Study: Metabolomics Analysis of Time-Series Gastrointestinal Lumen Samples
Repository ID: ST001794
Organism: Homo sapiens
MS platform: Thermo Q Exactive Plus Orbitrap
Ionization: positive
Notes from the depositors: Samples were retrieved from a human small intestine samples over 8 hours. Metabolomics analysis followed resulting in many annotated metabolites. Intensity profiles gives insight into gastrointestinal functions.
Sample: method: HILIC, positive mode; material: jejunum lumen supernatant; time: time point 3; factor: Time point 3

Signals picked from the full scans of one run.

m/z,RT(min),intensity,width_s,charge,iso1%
211.1698,1.04,3.1e5,2,-,-
93.0701,1.04,3.1e5,4,-,-
643.2410,1.04,3.1e5,3,-,-
627.2464,1.04,3.0e5,3,-,-
84.5853,1.04,2.8e5,2,-,-
227.1645,1.04,2.6e5,3,-,-
170.1543,1.04,2.4e5,2,-,-
181.1591,1.04,2.4e5,3,-,-
398.3273,1.04,2.2e6,2,1,26
227.1281,1.04,8.0e5,3,-,-
310.3111,1.04,7.3e5,2,-,-
209.1780,1.04,6.2e5,2,-,-
428.3376,1.04,6.0e5,2,-,-
121.0650,1.04,5.6e5,2,-,-
353.2690,1.04,5.0e5,2,-,-
95.0857,1.04,4.6e5,3,-,-
408.3090,1.04,4.1e5,2,-,-
342.1015,1.04,4.0e5,2,-,-
356.2805,1.04,3.8e5,2,-,-
373.1401,1.04,3.8e5,2,-,-
249.2064,1.04,2.9e5,2,-,-
261.0877,1.04,2.5e5,2,-,-
613.2310,1.04,2.4e5,2,-,-
334.3114,1.04,2.4e5,2,-,-
283.2639,1.04,2.4e5,2,-,-
529.2092,1.05,1.8e6,2,1,32
397.2956,1.05,1.7e6,2,-,-
442.3535,1.05,1.7e6,2,1,29
77.0387,1.05,1.5e6,18,-,-
192.1387,1.05,9.8e5,2,-,-
282.2798,1.05,8.4e5,2,-,-
65.0286,1.05,8.1e5,2,-,-
349.1402,1.05,6.4e5,3,-,-
583.2562,1.05,6.0e5,2,-,-
354.3375,1.05,5.7e5,2,-,-
214.0324,1.05,5.6e5,7,-,-
283.1083,1.05,4.7e5,3,-,-
308.2802,1.05,4.7e5,2,-,-
91.0544,1.05,4.1e5,5,-,-
376.2701,1.05,3.7e5,2,-,-
65.0297,1.05,3.5e5,2,-,-
81.0700,1.05,3.5e5,5,-,-
146.3151,1.05,3.1e5,2,-,-
542.4425,1.05,2.9e5,2,-,-
348.2388,1.05,2.7e5,2,-,-
65.1401,1.05,2.7e5,2,-,-
328.1664,1.05,2.6e5,2,-,-
607.2539,1.05,2.3e5,2,-,-
377.1351,1.06,1.4e6,3,1,20
297.1241,1.06,1.3e6,2,1,22
319.1296,1.06,1.2e6,2,1,27
678.2817,1.06,1.1e6,3,1,36
67.9191,1.06,8.2e5,2,-,-
581.2408,1.06,5.5e5,2,1,54
109.1014,1.06,5.4e5,3,-,-
472.3642,1.06,4.6e5,2,-,-
357.1452,1.06,4.4e5,2,-,-
706.3097,1.06,4.4e5,4,1,49
400.3067,1.06,4.3e5,3,-,-
271.1546,1.06,3.1e5,3,-,-
239.1285,1.06,3.1e5,2,-,-
68.0306,1.06,3.0e5,1,-,-
540.4275,1.06,2.9e5,3,-,-
152.8190,1.06,2.8e5,1,-,-
512.3953,1.06,2.7e5,2,-,-
495.3692,1.06,2.6e5,2,-,-
163.0757,1.06,2.3e5,2,-,-
405.1664,1.07,1.8e6,2,1,21
74.0965,1.07,1.7e6,3,-,-
297.2431,1.07,1.6e6,2,-,-
172.1335,1.07,1.1e6,2,-,-
299.2587,1.07,1.1e6,2,1,19
170.1179,1.07,1.0e6,2,-,-
332.2803,1.07,1.0e6,2,-,-
279.2325,1.07,7.8e5,2,-,-
486.3800,1.07,6.8e5,2,1,34
446.3122,1.07,6.1e5,3,1,24
191.1798,1.07,6.1e5,2,-,-
418.1880,1.07,5.2e5,3,-,-
188.1285,1.07,5.1e5,3,-,-
319.2272,1.07,4.7e5,2,-,-
375.3224,1.07,4.7e5,2,-,-
316.2853,1.07,4.2e5,3,-,-
314.2696,1.07,4.1e5,1,-,-
306.1920,1.07,3.4e5,2,-,-
153.0914,1.07,3.4e5,2,-,-
321.2433,1.07,3.1e5,3,-,-
313.1555,1.07,3.0e5,6,-,-
135.1171,1.07,2.9e5,3,-,-
281.2484,1.07,2.9e5,2,-,-
71.6934,1.07,2.7e5,3,-,-
343.2277,1.07,2.5e5,1,-,-
169.1227,1.08,1.8e6,5,1,10
295.2275,1.08,1.7e6,2,1,21
107.0857,1.08,1.5e6,5,1,9
489.1878,1.08,9.9e5,3,1,37
325.2380,1.08,6.6e5,2,-,-
277.2168,1.08,5.7e5,2,-,-
389.1714,1.08,5.1e5,3,-,-
340.2854,1.08,4.4e5,2,-,-
157.1227,1.08,3.8e5,2,-,-
441.3219,1.08,3.5e5,2,-,-
342.3012,1.08,3.4e5,2,-,-
471.1772,1.08,3.0e5,3,-,-
75.2478,1.08,2.5e5,2,-,-
317.2109,1.08,2.4e5,3,-,-
444.3331,1.08,2.4e5,2,-,-
354.1013,1.08,2.6e6,2,1,17
629.2617,1.08,1.6e6,2,1,43
136.0219,1.08,1.1e6,2,-,-
271.2274,1.08,9.3e5,2,-,-
320.2438,1.08,8.0e5,2,-,-
151.1121,1.08,7.6e5,6,1,13
274.1443,1.08,5.8e5,2,-,-
376.3065,1.08,5.8e5,2,-,-
288.2539,1.08,4.9e5,3,-,-
253.2167,1.08,4.7e5,2,-,-
469.2093,1.08,3.5e5,2,-,-
348.2751,1.08,3.5e5,2,-,-
738.1971,1.08,3.2e5,2,1,42
235.1545,1.08,3.1e5,2,-,-
293.2108,1.08,2.7e5,2,-,-
722.3041,1.08,2.4e5,2,-,-
285.1240,1.09,2.7e6,2,1,21
333.1453,1.09,1.5e6,4,-,-
422.3748,1.09,7.7e5,2,-,-
695.2841,1.09,4.0e5,4,-,-
317.1504,1.09,2.7e5,6,-,-
102.0916,1.09,2.7e5,2,-,-
271.1449,1.09,2.6e5,2,-,-
74.0965,1.10,2.1e6,2,-,-
200.2013,1.10,6.0e5,2,-,-
330.2647,1.10,2.6e5,6,-,-
131.1069,1.11,8.1e5,2,-,-
73.0649,1.11,7.4e5,2,-,-
347.1246,1.11,6.5e5,4,-,-
78.7818,1.11,5.7e5,3,-,-
252.2176,1.11,5.1e5,2,-,-
314.1272,1.11,3.9e5,3,-,-
78.7833,1.11,3.5e5,3,-,-
211.1336,1.11,2.4e5,7,-,-
224.1861,1.11,1.4e6,3,1,13
180.1023,1.11,8.0e5,2,-,-
82.7805,1.11,7.2e5,3,-,-
82.7820,1.11,4.1e5,3,-,-
124.0872,1.11,3.9e5,56,-,-
629.2257,1.11,3.8e5,2,-,-
478.1593,1.11,3.6e5,2,-,-
501.2355,1.11,3.6e5,2,-,-
334.1486,1.11,2.6e5,4,-,-
265.1442,1.11,2.5e5,3,-,-
546.4013,1.12,2.5e6,2,1,34
163.1332,1.12,2.5e6,3,1,9
74.0966,1.12,2.1e6,3,-,-
172.1699,1.12,7.5e5,2,-,-
212.0203,1.12,5.5e5,2,-,-
180.1599,1.12,4.8e5,4,-,-
379.1141,1.12,2.8e5,3,-,-
353.1116,1.12,2.6e5,2,-,-
107.0705,1.12,2.5e5,3,-,-
149.0601,1.12,2.5e5,2,-,-
424.1717,1.12,2.4e5,2,-,-
361.1766,1.13,9.9e5,2,1,14
273.2543,1.13,7.5e5,2,-,-
376.1878,1.13,5.3e5,2,-,-
460.2702,1.13,2.6e5,2,-,-
590.4275,1.14,9.8e5,2,1,34
408.2137,1.14,7.1e5,4,-,-
113.0599,1.14,3.6e5,2,-,-
236.1501,1.14,3.1e5,2,-,-
214.0709,1.14,2.7e5,17,-,-
171.1495,1.15,7.4e5,3,-,-
311.1860,1.15,6.1e5,2,-,-
647.2632,1.15,5.5e5,3,-,-
277.1189,1.15,5.0e5,2,-,-
149.1175,1.15,4.5e5,3,-,-
102.0916,1.15,4.2e5,2,-,-
356.2439,1.15,3.1e5,2,-,-
432.2389,1.15,3.0e5,4,-,-
184.1701,1.15,3.0e5,2,-,-
88.1122,1.15,7.9e5,14,-,-
183.1020,1.15,5.5e5,2,-,-
214.1805,1.15,3.1e5,4,-,-
315.1960,1.16,5.2e5,2,-,-
499.2085,1.16,3.1e5,5,1,35
218.1393,1.16,2.3e5,2,-,-
74.0965,1.17,2.0e6,2,-,-
283.1082,1.17,6.3e5,2,1,16
336.2388,1.17,5.2e5,2,-,-
86.7883,1.17,3.6e5,5,-,-
634.4538,1.17,2.7e5,2,1,41
255.1133,1.18,2.5e6,2,1,16
332.1974,1.18,3.9e5,2,-,-
218.0814,1.18,3.5e5,3,-,-
359.1245,1.18,3.1e5,4,-,-
246.0765,1.18,2.6e5,2,-,-
84.0639,1.18,2.6e5,10,-,-
485.1927,1.19,2.0e6,3,1,25
308.1611,1.19,9.6e5,3,-,-
397.2702,1.19,5.1e5,2,-,-
